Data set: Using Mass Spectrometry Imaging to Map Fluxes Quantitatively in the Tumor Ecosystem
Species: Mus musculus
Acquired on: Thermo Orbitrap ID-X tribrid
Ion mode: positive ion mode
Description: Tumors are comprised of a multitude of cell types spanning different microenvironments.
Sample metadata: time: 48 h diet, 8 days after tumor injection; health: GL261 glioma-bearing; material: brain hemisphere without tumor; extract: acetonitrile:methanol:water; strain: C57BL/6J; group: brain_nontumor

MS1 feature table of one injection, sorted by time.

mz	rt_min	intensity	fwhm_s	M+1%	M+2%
84.081	5.34	7.1e3	13	-	-
161.091	5.34	6.7e3	15	-	-
151.061	5.34	5.6e3	15	-	-
151.096	5.34	5.3e3	30	-	-
206.154	5.34	4.9e3	49	-	-
131.118	5.34	4.9e3	21	-	-
91.053	5.37	5.2e4	15	-	-
393.831	5.37	2.0e4	27	-	-
116.143	5.37	1.9e4	78	-	-
119.048	5.37	1.9e4	13	-	-
85.028	5.37	1.4e4	13	-	-
134.081	5.37	1.1e4	25	-	-
95.048	5.37	1.0e4	13	-	-
88.076	5.37	9.3e3	22	-	-
111.055	5.37	8.4e3	32	-	-
87.044	5.37	8.2e3	31	-	-
110.071	5.37	7.9e3	18	-	-
226.180	5.37	6.8e3	47	-	-
106.065	5.37	6.7e3	17	-	-
99.055	5.37	6.6e3	30	-	-
165.052	5.40	4.0e4	7	-	-
146.115	5.40	2.2e4	11	-	-
162.106	5.40	1.8e4	13	-	-
354.077	5.40	1.4e4	13	-	-
118.064	5.40	1.3e4	15	-	-
158.154	5.40	1.2e4	23	-	-
369.213	5.40	8.8e3	11	-	-
103.054	5.40	7.3e3	13	-	-
82.048	5.40	5.3e3	15	-	-
103.131	5.40	4.0e3	19	-	-
161.092	5.44	4.3e4	11	19	-
123.964	5.44	4.1e4	19	-	-
248.113	5.44	3.2e4	13	-	-
112.051	5.44	2.2e4	28	-	-
123.043	5.44	1.9e4	15	-	-
641.201	5.44	1.5e4	9	-	-
372.083	5.44	1.3e4	15	-	-
101.060	5.44	1.2e4	15	-	-
115.087	5.44	6.9e3	15	-	-
109.065	5.44	6.3e3	17	-	-
